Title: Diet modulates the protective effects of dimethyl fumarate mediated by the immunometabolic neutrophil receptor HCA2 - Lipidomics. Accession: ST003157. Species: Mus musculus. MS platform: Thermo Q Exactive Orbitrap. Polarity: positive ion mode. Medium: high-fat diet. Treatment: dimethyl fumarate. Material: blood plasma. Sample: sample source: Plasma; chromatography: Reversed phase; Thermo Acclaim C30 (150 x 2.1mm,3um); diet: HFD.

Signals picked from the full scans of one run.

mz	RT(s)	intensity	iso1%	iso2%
1662.668	683	1.4e6	300	-
1600.117	683	1.3e6	-	-
1637.169	683	1.2e6	112	-
1642.174	683	9.9e5	-	-
1651.167	683	9.3e5	-	-
882.603	683	8.6e5	-	-
824.558	686	4.8e6	53	21
809.085	686	3.4e6	-	-
1468.889	686	1.5e6	-	-
611.542	686	1.4e6	-	-
1248.381	686	1.1e6	-	-
753.613	686	1.1e6	-	-
1731.154	686	9.3e5	-	-
749.510	686	9.3e5	-	-
1269.366	686	8.6e5	197	-
848.616	689	6.9e6	58	19
944.558	689	2.6e6	-	-
893.559	689	1.9e6	-	-
806.569	689	1.6e6	46	-
827.590	689	1.6e6	-	-
890.588	689	1.3e6	-	-
866.538	689	1.2e6	60	-
1012.544	689	1.1e6	-	-
756.555	689	8.0e5	-	-
831.638	689	7.9e5	-	-
782.571	692	7.3e6	-	-
900.572	692	2.1e6	52	-
740.557	692	2.0e6	-	-
780.552	692	1.1e6	-	-
844.618	695	5.7e6	55	-
745.623	695	2.8e6	-	-
1226.386	695	1.5e6	105	-
1644.191	698	9.8e6	99	103
1632.224	698	4.5e6	90	60
752.560	698	4.0e6	-	-
1669.701	698	3.2e6	104	-
1251.396	698	3.1e6	124	-
1603.148	698	2.6e6	-	-
766.536	698	2.4e6	-	-
884.614	698	2.3e6	-	-
